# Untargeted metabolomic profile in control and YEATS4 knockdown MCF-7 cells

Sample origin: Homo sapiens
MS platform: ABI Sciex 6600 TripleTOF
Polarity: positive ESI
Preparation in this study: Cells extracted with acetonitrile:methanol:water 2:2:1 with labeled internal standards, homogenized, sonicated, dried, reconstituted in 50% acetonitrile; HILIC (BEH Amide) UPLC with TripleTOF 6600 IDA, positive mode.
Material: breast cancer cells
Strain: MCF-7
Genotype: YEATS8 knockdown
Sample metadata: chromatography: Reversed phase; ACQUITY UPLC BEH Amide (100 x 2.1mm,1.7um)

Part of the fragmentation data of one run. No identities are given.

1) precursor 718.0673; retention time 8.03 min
718.068[1000],
129.107[43],
712.393[43],
55.054[29],
70.067[29],
84.083[29],
148.064[29],
226.164[29],
257.113[29],
296.290[29],
326.289[29],
336.028[29],
366.148[29],
382.161[29]

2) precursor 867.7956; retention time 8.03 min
867.791[1000],
718.072[74],
41.947[21],
84.044[21],
86.097[21],
97.028[21],
120.082[21],
184.080[21],
200.066[21],
351.736[21],
428.229[21],
490.891[21],
606.737[21],
653.048[21]

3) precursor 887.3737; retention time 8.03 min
222.102[1000],
870.351[538],
867.807[471],
384.172[377],
852.339[377],
546.243[282],
708.288[282],
867.460[282],
868.138[282],
180.130[188],
204.095[188],
325.120[188],
493.813[188],
667.256[188]

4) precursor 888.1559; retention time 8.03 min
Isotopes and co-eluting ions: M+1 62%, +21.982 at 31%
712.112[1000],
308.097[980],
709.294[408],
222.110[306],
853.361[306],
86.098[204],
184.084[204],
204.101[204],
278.118[204],
373.187[204],
438.874[204],
546.217[204],
547.239[204],
552.392[204]

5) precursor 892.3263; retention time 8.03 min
892.326[1000],
308.094[52],
185.098[34],
204.093[34],
241.138[34],
290.051[34],
466.027[34],
491.875[34],
552.363[34],
676.078[34],
712.119[34],
874.170[34],
876.032[34],
886.475[34]

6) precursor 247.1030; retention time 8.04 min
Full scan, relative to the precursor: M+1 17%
136.066[1000],
84.048[72],
148.067[72],
83.041[43],
119.039[43],
164.065[43],
230.076[43]

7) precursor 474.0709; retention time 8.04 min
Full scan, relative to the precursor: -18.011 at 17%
182.084[1000],
136.066[537],
394.091[430],
376.092[322],
97.053[215],
129.104[215],
58.945[107],
79.006[107],
86.948[107],
100.059[107],
139.028[107],
148.073[107],
194.080[107],
215.908[107]

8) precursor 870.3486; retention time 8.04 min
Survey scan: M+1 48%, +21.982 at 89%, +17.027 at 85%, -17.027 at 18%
204.093[1000],
222.100[627],
870.359[275],
384.175[251],
546.213[251],
186.080[201],
852.339[201],
366.154[151],
528.233[151],
690.290[151],
708.288[151],
72.084[100],
86.100[100],
163.060[100]

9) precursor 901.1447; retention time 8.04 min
901.146[1000],
70.072[50],
479.013[50],
511.205[50],
785.733[50],
817.242[50],
834.634[50],
857.225[50],
191.925[25],
209.770[25],
219.791[25],
222.125[25],
223.154[25],
225.090[25]

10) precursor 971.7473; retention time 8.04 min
755.750[1000],
785.102[900],
785.768[868],
785.437[769],
676.034[710],
756.094[681],
755.418[369],
676.381[307],
708.740[307],
709.066[307],
709.403[307],
786.107[307],
72.083[246],
652.358[246]

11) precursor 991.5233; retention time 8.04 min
991.529[1000],
971.671[117],
971.807[93],
971.553[79],
948.008[47],
972.044[47],
472.242[38],
986.760[38],
184.080[28],
948.246[28],
948.510[28],
971.926[28],
987.290[28],
987.506[28]

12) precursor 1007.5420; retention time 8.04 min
991.516[1000],
1007.547[487],
991.790[218],
991.273[152],
992.025[99],
948.744[74],
184.077[49],
341.166[49],
579.356[49],
728.640[49],
900.012[49],
945.945[49],
948.021[49],
948.531[49]

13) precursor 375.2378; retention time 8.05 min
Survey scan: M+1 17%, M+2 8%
375.239[1000],
100.078[327],
169.100[263],
117.107[226],
228.179[148],
246.192[50],
58.066[46],
84.083[46],
298.146[46],
316.159[46],
60.083[37],
127.088[37],
129.107[37],
187.113[37]

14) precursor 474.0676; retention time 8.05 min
182.082[1000],
394.100[841],
376.092[595],
97.056[291],
375.239[291],
70.067[218],
46.067[145],
100.079[145],
184.084[145],
228.179[145],
246.192[145],
281.048[145],
314.140[145],
341.046[145]

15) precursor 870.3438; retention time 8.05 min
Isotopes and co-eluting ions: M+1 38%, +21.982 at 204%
222.104[1000],
204.091[778],
708.291[319],
852.343[284],
366.153[259],
384.167[259],
72.082[207],
528.210[207],
546.243[207],
325.122[156],
690.278[156],
70.066[104],
126.056[104],
168.064[104]

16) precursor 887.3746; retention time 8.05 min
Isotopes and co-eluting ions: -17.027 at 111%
222.106[1000],
384.161[869],
708.276[855],
870.342[747],
546.226[420],
204.091[394],
852.331[351],
690.271[251],
366.159[166],
325.115[125],
528.210[125],
46.052[83],
163.068[83],
184.078[83]

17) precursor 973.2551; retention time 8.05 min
948.756[1000],
973.244[613],
949.007[408],
785.106[372],
948.501[372],
86.098[149],
184.082[149],
222.112[149],
541.441[149],
546.239[149],
604.385[149],
635.168[149],
655.488[149],
676.059[149]

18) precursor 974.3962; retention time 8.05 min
974.407[1000],
180.092[469],
971.286[109],
971.513[109],
70.064[73],
169.109[73],
487.242[73],
709.421[73],
785.441[73],
812.244[73],
903.924[73],
930.414[73],
938.090[73],
948.756[73]

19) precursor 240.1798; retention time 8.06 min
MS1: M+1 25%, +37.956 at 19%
125.889[1000],
221.871[1000],
224.814[1000],
225.197[1000],
226.960[1000],
227.163[1000],
228.993[1000],
229.190[1000],
59.051[500],
73.032[500],
88.025[500],
98.977[500],
113.028[500],
118.927[500]

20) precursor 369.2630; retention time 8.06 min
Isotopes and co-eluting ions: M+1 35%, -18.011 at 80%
184.080[1000],
185.083[1000],
186.088[1000],
104.113[500],
174.074[500],
94.043[250],
98.987[250],
123.060[250],
127.008[250],
156.840[250],
199.059[250],
200.157[250],
228.045[250],
228.814[250]

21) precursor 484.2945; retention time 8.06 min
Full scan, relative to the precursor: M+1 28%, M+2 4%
484.296[1000],
351.254[40],
84.081[28],
369.266[8]

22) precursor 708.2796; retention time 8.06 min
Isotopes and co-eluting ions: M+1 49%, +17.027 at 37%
484.293[1000]

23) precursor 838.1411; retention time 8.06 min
70.069[1000],
145.056[667],
184.088[667],
520.259[667],
545.770[667],
708.377[667],
715.946[667],
716.213[667],
738.418[667],
739.893[667],
174.984[333],
180.783[333],
195.820[333],
201.113[333]

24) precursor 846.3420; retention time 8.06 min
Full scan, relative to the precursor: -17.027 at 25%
325.127[1000],
487.170[260],
145.053[84],
343.142[84],
649.232[84],
736.708[84],
737.204[84],
784.468[84],
799.148[84],
838.145[84],
838.491[84],
216.992[42],
259.315[42],
268.124[42]

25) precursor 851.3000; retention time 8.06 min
851.293[1000],
325.117[108],
56.043[36],
64.071[36],
70.072[36],
120.076[36],
163.059[36],
184.069[36],
292.074[36],
310.130[36],
335.979[36],
372.734[36],
429.221[36],
450.981[36]

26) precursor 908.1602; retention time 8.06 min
851.293[1000],
70.067[400],
184.080[400],
542.564[400],
846.784[400],
851.539[400],
204.087[200],
204.829[200],
238.124[200],
278.950[200],
285.065[200],
318.081[200],
330.187[200],
331.698[200]

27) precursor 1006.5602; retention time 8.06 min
1006.570[1000],
545.766[267],
184.080[142],
907.811[142],
908.163[142],
911.928[142],
912.450[142],
954.596[142],
969.451[142],
172.221[94],
497.019[94],
765.253[94],
851.465[94],
907.943[94]

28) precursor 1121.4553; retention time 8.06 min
1006.565[1000],
1006.766[800],
1006.957[800],
357.362[400],
495.948[400],
516.126[400],
754.394[400],
976.562[400],
1007.140[400],
1009.077[400],
1069.647[400],
1083.555[400],
204.101[200],
212.121[200]

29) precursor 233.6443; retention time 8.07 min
123.059[1000],
56.050[113],
80.054[90],
84.047[90],
155.076[90],
78.036[68],
101.064[68],
111.051[68],
83.040[45],
106.034[45],
112.044[45],
129.062[45],
151.868[45],
156.969[45]

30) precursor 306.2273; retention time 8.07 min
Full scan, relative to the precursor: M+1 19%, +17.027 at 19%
184.075[1000],
125.004[529],
186.025[317],
74.007[212],
84.044[212],
113.038[212],
123.061[212],
130.054[212],
131.048[212],
243.060[212],
289.164[212],
58.068[106],
70.066[106],
71.069[106]

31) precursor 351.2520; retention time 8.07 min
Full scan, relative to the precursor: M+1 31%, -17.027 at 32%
351.255[1000],
84.048[248],
333.177[248],
58.065[165],
85.030[165],
86.100[165],
123.051[165],
136.938[165],
261.165[165],
125.854[83],
126.100[83],
128.049[83],
137.052[83],
138.054[83]

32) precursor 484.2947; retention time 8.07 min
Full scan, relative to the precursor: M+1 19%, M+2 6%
484.297[1000],
351.252[32],
84.083[19],
369.269[8]

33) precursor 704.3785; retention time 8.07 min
484.300[1000],
351.260[38]

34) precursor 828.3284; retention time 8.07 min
325.125[1000],
487.190[248],
163.064[198],
374.179[149],
697.328[149],
70.068[99],
72.082[99],
84.052[99],
86.100[99],
113.913[99],
136.080[99],
324.163[99],
410.744[99],
411.200[99]

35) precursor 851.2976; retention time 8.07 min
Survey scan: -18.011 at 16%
851.303[1000],
70.066[33],
197.856[33],
314.731[33],
464.815[33],
506.220[33],
595.896[33],
633.406[33],
677.208[33],
689.187[33],
701.122[33],
828.317[33],
828.451[33],
848.685[33]

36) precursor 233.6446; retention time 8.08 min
123.064[1000],
84.047[208],
80.052[166],
111.048[166],
56.051[125],
155.074[125],
78.034[83],
106.034[83],
151.868[83],
173.091[83],
195.155[83],
207.879[83],
217.118[83],
44.049[42]

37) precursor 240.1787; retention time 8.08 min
123.057[1000],
240.179[1000],
45.036[667],
58.066[667],
56.055[333],
80.055[333],
83.033[333],
84.080[333],
103.881[333],
118.929[333],
128.036[333],
129.939[333],
162.951[333],
179.156[333]

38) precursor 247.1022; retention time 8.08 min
136.067[1000],
148.064[56],
119.037[50],
176.062[40],
84.048[30]

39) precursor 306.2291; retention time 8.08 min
184.083[1000],
86.097[455],
136.068[455],
76.045[228],
84.047[228],
130.053[228],
160.003[228],
177.033[228],
186.029[228],
50.018[114],
56.026[114],
58.062[114],
83.040[114],
87.082[114]

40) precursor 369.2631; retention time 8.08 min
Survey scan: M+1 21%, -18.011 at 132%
241.166[1000],
186.086[750],
84.088[500],
116.115[500],
184.090[500],
365.109[500],
60.896[250],
68.069[250],
93.085[250],
103.126[250],
104.109[250],
120.897[250],
124.997[250],
129.082[250]

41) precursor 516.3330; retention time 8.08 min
516.338[1000],
320.004[282],
369.261[282],
84.080[141],
116.062[141],
184.073[141],
185.079[141],
186.084[141],
216.092[141],
220.749[141],
221.008[141],
237.878[141],
256.053[141],
259.286[141]

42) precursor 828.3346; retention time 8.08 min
325.118[1000],
374.174[292],
163.062[194],
487.202[194],
763.630[194],
77.928[97],
85.049[97],
121.014[97],
130.059[97],
136.081[97],
136.912[97],
164.101[97],
187.048[97],
201.139[97]

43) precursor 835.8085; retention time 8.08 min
84.057[1000],
86.100[1000],
506.463[1000],
570.270[1000],
659.916[1000],
687.926[1000],
688.166[1000],
720.108[1000],
737.209[1000],
738.343[1000],
803.485[1000],
828.446[1000],
223.898[500],
225.791[500]

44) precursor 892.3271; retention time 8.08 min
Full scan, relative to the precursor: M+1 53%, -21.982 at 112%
892.331[1000],
86.097[45],
835.943[45],
210.858[22],
229.121[22],
232.019[22],
247.937[22],
276.174[22],
315.827[22],
316.322[22],
324.090[22],
331.320[22],
354.139[22],
374.149[22]

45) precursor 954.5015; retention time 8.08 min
948.507[1000],
948.256[338],
954.489[172],
948.009[103],
204.101[69],
758.981[69],
836.304[69],
943.739[69],
947.784[69],
948.732[69],
205.860[34],
227.763[34],
231.116[34],
253.237[34]

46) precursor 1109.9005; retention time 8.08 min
1109.894[1000],
708.711[228],
802.741[228],
947.892[228],
954.507[228],
954.745[228],
233.872[114],
242.029[114],
271.835[114],
322.743[114],
371.346[114],
429.172[114],
429.306[114],
465.112[114]

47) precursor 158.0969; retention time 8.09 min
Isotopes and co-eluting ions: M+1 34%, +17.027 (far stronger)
70.065[1000],
83.065[600],
84.083[600],
110.074[600],
41.038[400],
44.050[400],
56.049[400],
56.967[400],
72.084[400],
95.054[400],
124.992[400],
43.054[200],
55.017[200],
59.068[200]

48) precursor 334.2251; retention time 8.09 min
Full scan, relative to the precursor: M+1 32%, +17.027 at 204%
306.225[1000],
147.084[164],
58.065[66],
136.072[66],
136.934[66],
175.129[66],
244.860[66],
252.930[66],
256.981[66],
287.265[66],
298.907[66],
124.045[33],
128.117[33],
151.020[33]

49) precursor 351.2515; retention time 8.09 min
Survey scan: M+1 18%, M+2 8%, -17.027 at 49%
351.255[1000],
70.068[147],
58.067[98],
84.080[98],
195.113[98],
240.174[98],
333.192[98],
337.932[98],
121.068[49],
122.059[49],
123.065[49],
126.100[49],
128.106[49],
131.917[49]

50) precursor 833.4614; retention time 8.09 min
833.454[1000],
86.100[176],
187.081[149],
70.066[107],
101.073[107],
102.054[80],
114.058[80],
120.081[80],
148.066[80],
300.132[80],
697.339[80],
736.046[80],
171.086[54],
184.069[54]

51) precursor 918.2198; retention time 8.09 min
918.221[1000],
184.086[31],
789.240[31],
833.125[31],
881.224[31],
895.709[31],
913.729[31],
913.959[31],
68.090[21],
70.070[21],
166.070[21],
169.097[21],
185.035[21],
249.114[21]

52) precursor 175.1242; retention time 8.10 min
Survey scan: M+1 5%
70.068[1000],
60.057[97]

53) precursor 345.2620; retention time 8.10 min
70.068[1000],
122.071[199],
171.152[109],
60.056[98],
130.099[84],
72.082[67],
116.071[67],
217.160[51],
58.066[34],
71.053[34],
100.079[34],
126.042[34],
183.090[34],
224.029[34]

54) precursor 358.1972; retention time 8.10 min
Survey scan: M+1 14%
184.079[1000],
86.100[98],
127.043[92],
175.127[67],
207.011[67],
109.031[40]

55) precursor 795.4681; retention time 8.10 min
795.466[1000],
601.367[541],
184.088[423],
70.066[169],
84.045[169],
323.233[169],
448.198[169],
499.240[169],
631.357[169],
141.089[85],
145.036[85],
148.066[85],
162.066[85],
165.187[85]

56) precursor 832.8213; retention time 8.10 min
148.068[1000],
300.130[1000],
70.068[600],
187.079[600],
795.458[600],
84.050[400],
86.104[400],
101.073[400],
102.059[400],
189.097[400],
231.101[400],
272.132[400],
284.973[400],
347.171[400]

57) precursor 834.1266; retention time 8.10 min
86.100[1000],
84.045[993],
70.065[753],
187.073[753],
374.176[602],
120.084[452],
148.062[452],
171.087[452],
300.132[452],
72.082[301],
114.060[301],
129.069[301],
130.053[301],
215.151[301]

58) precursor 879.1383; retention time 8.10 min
86.099[1000],
300.128[860],
102.057[755],
148.068[755],
187.079[755],
84.050[604],
101.074[604],
70.069[453],
87.102[453],
413.226[453],
514.274[453],
44.052[302],
72.083[302],
74.061[302]

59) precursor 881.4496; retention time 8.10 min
86.097[1000],
187.075[1000],
300.125[1000],
70.070[800],
148.062[800],
881.462[800],
55.052[400],
72.082[400],
84.044[400],
102.059[400],
120.081[400],
130.059[400],
159.089[400],
171.084[400]

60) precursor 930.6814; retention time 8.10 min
300.135[1000],
187.077[862],
86.099[548],
413.223[548],
70.066[329],
102.060[329],
114.058[329],
259.112[329],
514.283[329],
84.047[219],
120.079[219],
130.048[219],
148.069[219],
215.151[219]

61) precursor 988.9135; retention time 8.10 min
413.215[1000],
187.077[480],
300.135[480],
956.513[480],
102.054[360],
114.060[360],
148.066[360],
514.267[360],
159.087[240],
171.082[240],
215.141[240],
301.139[240],
330.137[240],
347.160[240]

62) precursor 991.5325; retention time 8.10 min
300.125[1000],
991.535[995],
514.270[800],
413.226[600],
86.097[400],
187.077[400],
347.166[400],
386.181[400],
414.232[400],
956.531[400],
956.870[400],
981.083[400],
984.538[400],
986.121[400]

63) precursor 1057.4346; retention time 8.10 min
1057.435[1000],
990.217[162],
413.220[121],
514.277[121],
991.411[121],
991.535[121],
184.079[81],
187.073[81],
300.125[81],
330.149[81],
813.960[81],
873.332[81],
948.701[81],
989.208[81]

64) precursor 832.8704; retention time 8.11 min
86.099[1000],
70.068[529],
300.133[529],
87.062[353],
102.062[353],
114.060[353],
171.089[353],
187.081[353],
217.087[353],
338.294[353],
356.086[353],
461.249[353],
622.959[353],
638.347[353]

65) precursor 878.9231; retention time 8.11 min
86.096[1000],
102.060[743],
187.077[694],
300.133[607],
101.074[364],
148.066[364],
413.223[364],
414.232[364],
70.066[243],
84.048[243],
114.060[243],
215.147[243],
273.132[243],
276.141[243]

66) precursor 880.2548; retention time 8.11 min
70.068[1000],
86.100[926],
187.075[586],
148.063[531],
102.060[291],
300.135[291],
514.261[291],
84.047[218],
114.055[218],
120.082[218],
142.124[218],
259.101[218],
413.215[218],
44.052[145]

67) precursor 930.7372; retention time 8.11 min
86.099[1000],
300.133[934],
187.077[878],
148.064[800],
114.058[679],
514.274[532],
413.218[482],
102.057[385],
70.066[289],
84.047[289],
348.169[289],
401.213[289],
414.232[289],
813.087[289]

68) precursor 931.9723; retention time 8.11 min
300.133[1000],
413.223[789],
187.079[538],
114.058[467],
148.064[467],
86.099[373],
514.271[373],
70.068[280],
102.057[280],
188.082[280],
200.108[280],
905.059[280],
84.049[187],
120.085[187]

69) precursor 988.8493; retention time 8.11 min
956.518[1000],
300.130[551],
187.079[536],
70.068[332],
86.100[249],
114.057[249],
171.084[249],
301.141[249],
401.227[249],
413.220[249],
988.860[249],
84.049[166],
101.073[166],
102.062[166]

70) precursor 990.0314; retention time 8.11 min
413.215[1000],
957.188[842],
300.128[719],
514.277[719],
957.536[719],
114.063[575],
86.097[431],
148.066[431],
187.079[431],
200.116[431],
301.129[431],
987.654[431],
987.782[431],
987.905[431]

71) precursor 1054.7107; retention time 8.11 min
347.160[1000],
114.057[750],
413.212[750],
514.274[750],
957.175[750],
957.522[750],
1047.119[750],
86.097[500],
102.062[500],
120.087[500],
148.068[500],
187.086[500],
300.135[500],
770.048[500]

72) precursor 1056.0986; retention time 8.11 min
300.128[1000],
514.280[750],
1052.838[750],
1053.445[750],
1054.508[750],
70.064[500],
184.077[500],
187.081[500],
215.147[500],
272.137[500],
413.223[500],
414.221[500],
613.191[500],
795.304[500]

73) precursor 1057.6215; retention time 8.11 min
1054.969[1000],
1055.978[1000],
1054.846[750],
1055.334[750],
1056.115[750],
86.101[500],
184.077[500],
276.120[500],
368.757[500],
413.218[500],
484.093[500],
653.405[500],
830.357[500],
886.062[500]

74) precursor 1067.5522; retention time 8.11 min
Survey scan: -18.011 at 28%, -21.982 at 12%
1067.554[1000],
1057.581[586],
184.079[131],
270.181[88],
294.742[88],
300.130[88],
974.961[88],
1055.453[88],
1056.247[88],
1056.371[88],
1056.622[88],
1057.773[88],
1058.070[88],
1058.226[88]

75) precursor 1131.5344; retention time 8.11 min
1131.545[1000],
274.144[60],
1067.550[45],
1130.014[45],
70.070[30],
184.079[30],
300.123[30],
479.054[30],
771.737[30],
820.924[30],
936.543[30],
938.419[30],
998.713[30],
1057.449[30]

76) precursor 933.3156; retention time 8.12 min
300.133[1000],
70.066[667],
86.101[667],
104.055[667],
114.063[667],
120.082[667],
244.115[667],
319.208[667],
347.181[667],
357.166[667],
358.203[667],
413.218[667],
470.239[667],
514.277[667]

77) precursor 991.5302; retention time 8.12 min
300.125[1000],
70.068[666],
86.097[666],
120.085[666],
148.061[666],
187.077[666],
191.789[666],
278.125[666],
301.139[666],
360.363[666],
396.862[666],
470.248[666],
514.267[666],
515.256[666]

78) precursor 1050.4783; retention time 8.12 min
319.205[1000],
1006.032[750],
72.087[500],
120.082[500],
188.078[500],
229.084[500],
244.102[500],
293.125[500],
357.156[500],
442.244[500],
471.242[500],
570.276[500],
709.352[500],
746.377[500]

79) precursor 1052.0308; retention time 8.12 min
184.075[1000],
70.066[667],
86.101[667],
274.148[667],
319.213[667],
357.156[667],
470.236[667],
581.310[667],
682.316[667],
808.449[667],
810.416[667],
944.499[667],
953.404[667],
962.844[667]

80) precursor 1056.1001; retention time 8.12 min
300.130[1000],
1056.092[995],
514.264[600],
72.081[400],
198.131[400],
319.210[400],
413.220[400],
515.278[400],
531.910[400],
813.973[400],
833.300[400],
900.562[400],
971.901[400],
1030.969[400]

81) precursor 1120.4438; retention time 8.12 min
1055.973[1000],
1056.156[1000],
1056.279[750],
72.083[500],
86.099[500],
319.210[500],
995.136[500],
1022.867[500],
1038.337[500],
1054.348[500],
1054.558[500],
1054.699[500],
1072.552[500],
1075.181[500]

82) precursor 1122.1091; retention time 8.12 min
1120.449[1000],
1122.115[1000],
63.988[667],
244.102[667],
319.200[667],
358.155[667],
360.734[667],
471.233[667],
557.293[667],
581.290[667],
709.123[667],
709.359[667],
745.866[667],
945.441[667]

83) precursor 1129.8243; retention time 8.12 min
1129.820[1000],
514.277[110],
1121.912[110],
1122.120[110],
1122.298[110],
1127.965[110],
70.066[74],
110.864[74],
300.125[74],
638.602[74],
846.377[74],
962.840[74],
1047.046[74],
1091.728[74]

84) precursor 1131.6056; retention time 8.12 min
1129.896[1000],
274.158[268],
1129.745[268],
70.066[215],
169.101[161],
1128.682[161],
87.888[107],
184.081[107],
187.073[107],
248.757[107],
275.152[107],
298.863[107],
300.123[107],
313.820[107]

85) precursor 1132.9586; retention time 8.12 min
1132.964[1000],
274.146[48],
184.081[36],
1129.556[36],
1130.364[36],
1131.092[36],
175.124[24],
333.062[24],
462.430[24],
618.341[24],
867.407[24],
1038.373[24],
1083.201[24],
1097.172[24]

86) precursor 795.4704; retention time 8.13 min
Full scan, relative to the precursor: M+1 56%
601.357[1000],
407.237[600],
86.101[400],
62.976[200],
67.894[200],
70.068[200],
72.079[200],
124.096[200],
140.952[200],
173.132[200],
200.094[200],
221.100[200],
231.125[200],
252.258[200]

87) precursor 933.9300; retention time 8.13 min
120.084[1000],
795.466[1000],
413.223[750],
709.363[750],
72.088[500],
84.045[500],
86.101[500],
102.059[500],
104.057[500],
187.075[500],
244.102[500],
357.158[500],
366.157[500],
450.262[500]

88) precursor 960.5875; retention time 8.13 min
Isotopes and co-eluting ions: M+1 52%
960.595[1000],
143.950[62],
925.492[62],
937.786[62],
942.971[62],
155.113[31],
204.081[31],
206.102[31],
211.901[31],
221.135[31],
246.120[31],
255.932[31],
257.190[31],
258.111[31]

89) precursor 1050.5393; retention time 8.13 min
960.591[1000],
319.215[603],
808.437[603],
72.085[402],
145.855[402],
184.090[402],
244.102[402],
320.218[402],
450.257[402],
470.236[402],
581.310[402],
595.468[402],
709.314[402],
710.374[402]

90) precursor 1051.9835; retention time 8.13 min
319.218[1000],
244.102[550],
86.096[440],
470.248[440],
72.083[330],
114.060[330],
1019.956[330],
1049.352[330],
1050.345[330],
120.082[220],
147.115[220],
184.081[220],
218.163[220],
343.173[220]

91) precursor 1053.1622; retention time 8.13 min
470.248[1000],
319.213[913],
72.082[496],
218.157[496],
244.104[496],
320.208[496],
450.257[496],
1038.550[496],
1045.691[496],
1050.924[496],
70.065[331],
120.085[331],
357.171[331],
473.184[331]
